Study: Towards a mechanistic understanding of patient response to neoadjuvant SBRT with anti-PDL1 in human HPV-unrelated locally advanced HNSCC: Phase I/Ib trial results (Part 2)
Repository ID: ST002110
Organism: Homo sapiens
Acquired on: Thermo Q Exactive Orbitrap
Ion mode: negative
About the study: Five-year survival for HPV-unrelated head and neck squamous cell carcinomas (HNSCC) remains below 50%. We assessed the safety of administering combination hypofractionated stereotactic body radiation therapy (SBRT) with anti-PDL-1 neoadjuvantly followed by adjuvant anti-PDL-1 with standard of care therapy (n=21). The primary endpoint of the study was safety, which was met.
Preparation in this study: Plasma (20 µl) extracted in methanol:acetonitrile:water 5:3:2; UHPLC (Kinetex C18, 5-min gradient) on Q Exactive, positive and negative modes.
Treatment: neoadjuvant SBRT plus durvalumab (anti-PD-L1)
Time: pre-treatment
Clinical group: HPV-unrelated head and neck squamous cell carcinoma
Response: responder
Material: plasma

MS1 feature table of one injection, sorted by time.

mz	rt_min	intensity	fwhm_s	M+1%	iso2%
338.795	4.00	2.8e4	12	-	-
337.796	4.00	2.6e4	11	-	-
130.086	4.00	1.3e4	4	-	-
200.858	4.00	1.0e4	2	-	-
123.007	4.00	7.7e3	6	-	-
442.016	4.00	9.3e3	3	-	-
165.055	4.01	8.9e3	5	-	-
232.978	4.02	1.1e4	24	-	-
291.083	4.02	4.2e4	15	-	-
152.082	4.02	1.6e4	21	-	-
155.035	4.02	1.6e4	15	-	-
237.089	4.02	1.4e4	7	-	-
93.021	4.02	1.1e4	3	-	-
149.071	4.02	1.1e4	11	-	-
199.062	4.02	1.0e4	5	-	-
156.990	4.02	7.9e3	2	-	-
188.887	4.04	1.1e4	18	-	-
89.013	4.04	8.3e4	23	-	-
83.032	4.04	3.8e4	25	-	-
96.044	4.04	2.0e4	22	-	-
131.043	4.04	1.7e4	19	-	-
190.887	4.04	1.6e4	25	-	-
119.043	4.04	1.4e4	20	-	-
100.022	4.04	8.8e3	3	-	-
195.905	4.05	1.9e5	16	-	-
192.911	4.05	6.4e4	15	-	-
93.027	4.05	3.7e4	24	-	-
273.883	4.05	2.0e4	20	-	-
108.044	4.05	1.6e4	26	-	-
230.104	4.05	1.3e4	10	-	-
197.082	4.05	9.9e3	11	-	-
123.066	4.05	9.5e3	6	-	-
184.874	4.05	9.4e3	8	-	-
156.997	4.05	7.8e3	2	-	-
190.061	4.06	1.4e4	18	-	-
351.012	4.06	1.4e4	11	-	-
170.046	4.06	9.8e3	6	-	-
272.883	4.06	7.6e4	19	-	-
96.976	4.06	3.9e4	38	-	-
254.961	4.06	2.1e4	15	-	-
178.972	4.06	1.9e4	20	-	-
141.984	4.06	1.3e4	19	-	-
164.065	4.06	9.6e3	7	-	-
118.968	4.07	1.1e4	10	-	-
74.960	4.08	3.4e4	13	-	-
118.950	4.08	1.8e4	10	-	-
200.057	4.08	1.3e4	14	-	-
200.910	4.08	1.1e4	6	-	-
99.005	4.09	1.3e5	8	-	-
100.984	4.09	9.1e4	14	-	-
156.920	4.09	5.6e4	16	-	-
166.993	4.09	4.9e4	8	-	-
160.050	4.09	4.8e4	15	-	-
138.909	4.09	4.1e4	10	-	-
204.970	4.09	2.6e4	7	-	-
92.927	4.09	2.6e4	12	-	-
181.008	4.09	2.5e4	10	-	-
180.077	4.09	2.2e4	12	-	-
216.088	4.09	2.2e4	10	-	-
188.938	4.09	2.0e4	7	-	-
194.988	4.09	2.0e4	7	-	-
154.927	4.09	1.8e4	16	-	-
198.965	4.09	1.5e4	8	-	-
158.035	4.09	1.5e4	14	-	-
204.088	4.09	1.5e4	13	-	-
112.050	4.09	1.4e4	18	-	-
164.963	4.09	1.2e4	12	-	-
246.981	4.09	1.2e4	7	-	-
151.069	4.09	1.1e4	11	-	-
101.932	4.09	8.7e3	3	-	-
160.070	4.09	8.7e3	3	-	-
148.050	4.09	1.8e5	18	8	-
131.035	4.09	1.3e5	17	-	-
163.061	4.09	1.3e5	13	-	-
134.972	4.09	1.2e5	12	-	-
121.039	4.09	1.1e5	17	-	-
176.983	4.09	8.0e4	12	-	-
149.046	4.09	8.0e4	14	-	-
162.066	4.09	7.6e4	16	-	-
152.977	4.09	7.3e4	10	-	-
102.955	4.09	6.4e4	14	-	-
135.055	4.09	5.8e4	17	-	-
213.001	4.09	5.2e4	14	-	-
178.061	4.09	4.9e4	16	-	-
162.959	4.09	4.9e4	7	-	-
115.005	4.09	4.5e4	23	-	-
218.949	4.09	4.5e4	8	-	-
187.062	4.09	4.1e4	13	-	-
151.050	4.09	3.8e4	23	-	-
112.039	4.09	3.7e4	31	-	-
116.971	4.09	3.1e4	10	-	-
111.055	4.09	3.1e4	31	-	-
206.897	4.09	3.0e4	9	-	-
202.073	4.09	2.9e4	14	-	-
179.056	4.09	2.9e4	18	-	-
184.949	4.09	2.8e4	10	-	-
84.019	4.09	2.8e4	20	-	-
369.982	4.09	2.7e4	14	-	-
190.073	4.09	2.4e4	15	-	-
178.902	4.09	2.3e4	9	-	-
214.073	4.09	2.1e4	17	-	-
188.057	4.09	1.9e4	8	-	-
228.931	4.09	1.8e4	7	-	-
180.972	4.09	1.8e4	9	-	-
184.915	4.09	1.8e4	9	-	-
162.077	4.09	1.6e4	17	-	-
174.077	4.09	1.6e4	15	-	-
176.082	4.09	1.5e4	21	-	-
122.071	4.09	1.5e4	14	-	-
76.957	4.09	1.5e4	7	-	-
207.945	4.09	1.5e4	22	-	-
194.939	4.09	1.4e4	16	-	-
196.868	4.09	1.4e4	11	-	-
103.029	4.09	1.4e4	16	-	-
228.088	4.09	1.4e4	14	-	-
98.043	4.09	1.3e4	18	-	-
368.985	4.09	1.3e4	15	-	-
217.072	4.09	1.3e4	17	-	-
219.088	4.09	1.3e4	16	-	-
232.083	4.09	1.2e4	11	-	-
178.962	4.09	1.2e4	12	-	-
139.061	4.09	1.2e4	16	-	-
142.061	4.09	1.1e4	15	-	-
164.977	4.09	1.1e4	4	-	-
93.021	4.09	1.1e4	9	-	-
154.935	4.09	1.1e4	16	-	-
167.045	4.09	1.0e4	13	-	-
128.979	4.09	1.0e4	8	-	-
214.939	4.09	9.6e3	15	-	-
222.936	4.09	9.4e3	5	-	-
196.072	4.09	9.3e3	17	-	-
190.954	4.10	4.2e4	7	-	-
156.954	4.10	2.1e4	8	-	-
146.054	4.10	2.1e4	10	-	-
157.061	4.10	1.8e4	22	-	-
153.066	4.10	1.7e4	23	-	-
94.924	4.10	1.7e4	10	-	-
220.913	4.10	1.6e4	11	-	-
280.989	4.10	1.5e4	11	-	-
157.011	4.10	1.2e4	13	-	-
208.920	4.10	1.2e4	7	-	-
207.088	4.10	1.1e4	15	-	-
140.001	4.10	9.9e3	6	-	-
262.976	4.10	8.5e3	3	-	-
94.028	4.11	4.5e4	27	-	-
164.956	4.11	4.4e4	11	-	-
232.965	4.11	3.2e4	6	-	-
128.958	4.11	2.8e4	11	-	-
152.938	4.11	2.4e4	15	-	-
174.886	4.11	1.8e4	21	-	-
344.997	4.11	1.5e4	16	-	-
203.057	4.11	1.2e4	19	-	-
184.889	4.11	1.1e4	7	-	-
126.066	4.11	1.0e4	8	-	-
94.970	4.11	8.2e3	3	-	-
144.922	4.11	4.9e4	21	-	-
180.925	4.11	1.8e4	9	-	-
150.961	4.11	1.4e4	10	-	-
234.983	4.11	9.8e3	2	-	-
151.061	4.12	2.1e4	19	-	-
182.988	4.14	1.2e4	12	-	-
156.990	4.14	9.7e3	5	-	-
442.016	4.14	8.6e3	4	-	-
111.038	4.14	7.7e3	6	-	-
139.050	4.14	4.9e4	24	-	-
166.061	4.14	4.5e4	17	-	-
193.072	4.14	2.6e4	16	-	-
191.056	4.14	2.2e4	16	-	-
168.077	4.14	2.0e4	12	-	-
149.034	4.14	1.8e4	17	-	-
176.046	4.14	1.7e4	20	-	-
163.966	4.14	1.1e4	14	-	-
349.005	4.14	7.5e3	3	-	-
231.088	4.14	7.5e3	4	-	-
238.833	4.15	2.6e4	14	-	-
240.945	4.15	2.3e4	14	-	-
145.097	4.15	1.3e4	15	-	-
119.034	4.15	1.3e4	11	-	-
172.051	4.15	1.1e4	18	-	-
155.946	4.15	7.3e3	26	-	-
137.045	4.16	2.1e4	19	-	-
218.963	4.16	1.3e4	25	-	-
568.772	4.16	1.2e4	3	-	-
162.019	4.16	1.0e4	13	-	-
167.056	4.16	1.4e4	13	-	-
234.983	4.16	8.6e3	4	-	-
175.071	4.17	9.8e3	12	-	-
85.039	4.19	1.5e4	25	-	-
220.083	4.19	5.8e3	4	-	-
231.937	4.20	3.1e4	15	-	-
101.932	4.20	9.0e3	5	-	-
66.010	4.20	8.9e3	4	-	-
111.044	4.20	7.4e3	7	-	-
341.999	4.20	6.8e3	4	-	-
174.933	4.20	6.4e3	3	-	-
122.043	4.20	6.3e3	6	-	-
173.117	4.20	6.3e3	4	-	-
122.974	4.21	1.2e4	25	-	-
218.068	4.21	8.9e3	4	-	-
353.010	4.21	8.6e3	8	-	-
208.072	4.21	6.7e3	4	-	-
164.065	4.21	6.7e3	3	-	-
365.003	4.22	7.5e3	10	-	-
116.078	4.23	7.2e3	11	-	-
256.865	4.24	7.4e3	24	-	-
117.019	4.24	9.0e3	11	-	-
94.970	4.24	8.6e3	3	-	-
165.066	4.24	6.0e3	3	-	-
402.994	4.25	1.1e4	20	-	-
338.988	4.25	1.0e4	15	-	-
100.924	4.25	8.0e3	15	-	-
188.904	4.25	7.3e3	3	-	-
189.041	4.25	5.7e3	2	-	-
131.045	4.26	8.6e3	8	-	-
140.001	4.26	7.9e3	6	-	-
163.050	4.26	7.2e3	4	-	-
174.040	4.28	4.9e3	5	-	-
173.056	4.28	3.9e3	3	-	-
220.913	4.30	4.8e3	3	-	-
442.016	4.30	4.8e3	5	-	-
128.009	4.30	4.6e3	5	-	-
115.002	4.31	7.2e3	4	-	-
111.038	4.31	5.5e3	6	-	-
194.988	4.31	5.0e3	5	-	-
187.888	4.32	6.3e3	5	-	-
250.867	4.32	5.6e3	4	-	-
131.045	4.34	1.0e4	6	-	-
190.061	4.34	5.3e3	8	-	-
145.014	4.35	7.3e3	16	-	-
104.010	4.36	5.5e3	7	-	-
133.014	4.36	6.1e3	5	-	-
76.011	4.36	5.0e3	7	-	-
151.025	4.37	7.3e3	17	-	-
100.014	4.37	6.4e3	4	-	-
206.905	4.37	4.3e3	5	-	-
294.831	4.38	5.9e3	16	-	-
112.026	4.38	5.8e3	7	-	-
201.077	4.38	5.4e3	3	-	-
163.966	4.38	4.8e3	2	-	-
141.923	4.38	4.7e3	3	-	-
171.040	4.38	4.7e3	4	-	-
154.050	4.39	6.8e3	10	-	-
133.922	4.39	6.5e3	36	-	-
181.072	4.39	5.9e3	5	-	-
351.997	4.39	5.5e3	6	-	-
174.860	4.39	5.2e3	12	-	-
130.058	4.39	4.7e3	4	-	-
163.050	4.39	4.5e3	5	-	-
79.016	4.40	6.6e3	12	-	-
121.014	4.40	5.4e3	3	-	-
105.029	4.40	5.0e3	5	-	-
169.122	4.40	3.8e3	7	-	-
144.110	4.41	5.4e3	14	-	-
264.836	4.42	5.8e3	8	-	-
150.001	4.42	5.5e3	7	-	-
340.796	4.42	5.3e3	6	-	-
133.013	4.43	7.3e3	6	-	-
68.995	4.43	4.5e3	5	-	-
175.071	4.43	4.4e3	3	-	-
214.949	4.44	5.0e3	3	-	-
142.061	4.44	4.8e3	3	-	-
125.023	4.44	4.3e3	5	-	-
115.002	4.44	8.6e3	10	-	-
130.086	4.44	6.2e3	3	-	-
174.933	4.44	5.3e3	4	-	-
183.933	4.44	5.0e3	8	-	-
129.018	4.45	9.4e3	8	-	-
131.045	4.46	8.2e3	7	-	-
124.954	4.46	8.0e3	25	-	-
76.957	4.46	5.9e3	3	-	-
142.995	4.46	4.0e3	3	-	-
201.077	4.47	5.1e3	7	-	-
187.888	4.47	4.7e3	3	-	-
209.067	4.48	5.7e3	7	-	-
156.954	4.49	6.9e3	14	-	-
178.858	4.49	6.5e3	4	-	-
154.013	4.49	5.0e3	7	-	-
139.075	4.49	4.3e3	6	-	-
148.014	4.51	8.7e3	17	-	-
148.039	4.51	4.7e3	4	-	-
131.011	4.51	3.5e3	4	-	-
177.859	4.52	6.8e3	16	-	-
130.058	4.52	6.7e3	4	-	-
154.050	4.52	6.7e3	13	-	-
200.858	4.52	6.4e3	33	-	-
115.001	4.52	6.4e3	5	-	-
285.942	4.52	6.0e3	4	-	-
292.945	4.52	5.5e3	5	-	-
214.949	4.52	5.3e3	5	-	-
129.988	4.52	5.0e3	9	-	-
164.888	4.52	4.9e3	4	-	-
213.149	4.52	4.9e3	3	-	-
166.025	4.53	6.5e3	16	-	-
117.020	4.53	5.6e3	7	-	-
113.925	4.54	5.3e3	8	-	-
75.027	4.55	3.4e3	3	-	-
213.185	4.56	6.2e3	11	-	-
153.041	4.56	6.0e3	13	-	-
158.046	4.56	5.4e3	9	-	-
118.028	4.56	5.0e3	5	-	-
142.974	4.56	4.8e3	6	-	-
181.072	4.56	4.4e3	5	-	-
189.041	4.56	4.1e3	4	-	-
96.976	4.57	2.0e4	5	-	-
131.045	4.57	9.6e3	6	-	-
115.002	4.57	8.3e3	6	-	-
83.012	4.57	5.9e3	17	-	-
199.921	4.57	5.3e3	7	-	-
202.072	4.58	4.6e3	5	-	-
145.024	4.59	5.2e3	14	-	-
256.846	4.59	5.0e3	6	-	-
198.905	4.59	4.5e3	5	-	-
163.025	4.60	6.0e3	36	-	-
106.003	4.60	5.5e3	16	-	-
111.038	4.60	5.4e3	5	-	-
153.054	4.60	4.9e3	4	-	-
246.939	4.60	4.6e3	6	-	-
96.976	4.61	2.1e4	6	-	-
178.858	4.61	6.7e3	5	-	-
126.038	4.61	6.4e3	8	-	-
135.038	4.61	5.6e3	18	-	-
196.072	4.61	5.4e3	8	-	-
126.863	4.61	5.2e3	3	-	-
184.889	4.61	5.0e3	5	-	-
148.039	4.61	4.8e3	7	-	-
138.055	4.61	4.7e3	11	-	-
161.937	4.61	4.6e3	16	-	-
126.944	4.61	4.6e3	2	-	-
195.051	4.61	4.4e3	7	-	-
134.046	4.61	7.0e3	19	-	-
168.077	4.61	6.5e3	16	-	-
155.946	4.61	4.8e3	4	-	-
180.077	4.62	6.5e3	16	-	-
124.058	4.62	4.6e3	9	-	-
131.035	4.66	1.6e4	2	-	-
131.045	4.66	1.1e4	5	-	-
136.897	4.66	1.1e4	10	-	-
188.887	4.66	5.2e3	7	-	-
130.058	4.66	5.1e3	5	-	-
114.935	4.66	4.3e3	3	-	-
145.014	4.66	7.8e3	25	-	-
192.077	4.66	6.5e3	3	-	-
121.014	4.66	5.2e3	8	-	-
142.061	4.66	4.7e3	6	-	-
170.081	4.66	4.1e3	3	-	-
115.002	4.67	8.2e3	6	-	-
129.988	4.67	5.9e3	8	-	-
112.026	4.67	5.0e3	6	-	-
176.935	4.67	4.6e3	3	-	-
109.022	4.67	3.5e3	3	-	-
133.013	4.68	7.0e3	5	-	-
173.056	4.68	6.6e3	4	-	-
156.954	4.68	5.4e3	4	-	-
172.141	4.68	5.3e3	6	-	-
118.950	4.68	4.9e3	5	-	-
118.941	4.68	4.0e3	4	-	-
92.013	4.68	3.8e3	4	-	-
213.149	4.69	4.1e3	8	-	-
131.035	4.70	1.6e4	2	-	-
93.000	4.70	5.3e3	10	-	-
83.995	4.70	5.0e3	16	-	-
162.959	4.70	6.4e3	22	-	-
239.077	4.70	5.5e3	5	-	-
146.965	4.70	4.7e3	3	-	-
344.998	4.71	6.3e3	11	-	-
154.086	4.71	4.7e3	4	-	-
83.049	4.71	4.6e3	6	-	-
269.212	4.71	4.4e3	5	-	-
126.943	4.71	4.3e3	5	-	-
128.003	4.71	4.2e3	2	-	-
256.865	4.71	3.8e3	3	-	-
131.045	4.72	7.5e3	5	-	-
118.028	4.72	4.4e3	3	-	-
93.019	4.73	5.1e3	12	-	-
133.998	4.73	4.8e3	4	-	-
183.066	4.74	4.1e3	4	-	-
136.971	4.75	4.8e3	8	-	-
214.949	4.75	4.5e3	3	-	-
141.019	4.76	4.0e3	4	-	-
131.035	4.77	1.5e4	5	-	-
170.081	4.77	4.3e3	4	-	-
115.001	4.78	5.5e3	4	-	-
290.775	4.78	4.5e3	5	-	-
175.071	4.79	4.7e3	2	-	-
105.029	4.79	4.7e3	5	-	-
138.055	4.79	4.2e3	10	-	-
231.123	4.80	4.1e3	6	-	-
125.023	4.81	4.2e3	4	-	-
198.905	4.81	3.6e3	7	-	-
131.035	4.83	1.6e4	3	-	-
124.058	4.83	4.3e3	9	-	-
269.212	4.83	3.8e3	3	-	-
172.141	4.83	3.4e3	4	-	-
126.934	4.84	5.8e3	4	-	-
148.014	4.84	5.7e3	22	-	-
143.035	4.84	4.8e3	4	-	-
142.995	4.84	4.7e3	4	-	-
177.967	4.84	4.4e3	2	-	-
181.072	4.84	4.0e3	4	-	-
178.962	4.84	4.0e3	8	-	-
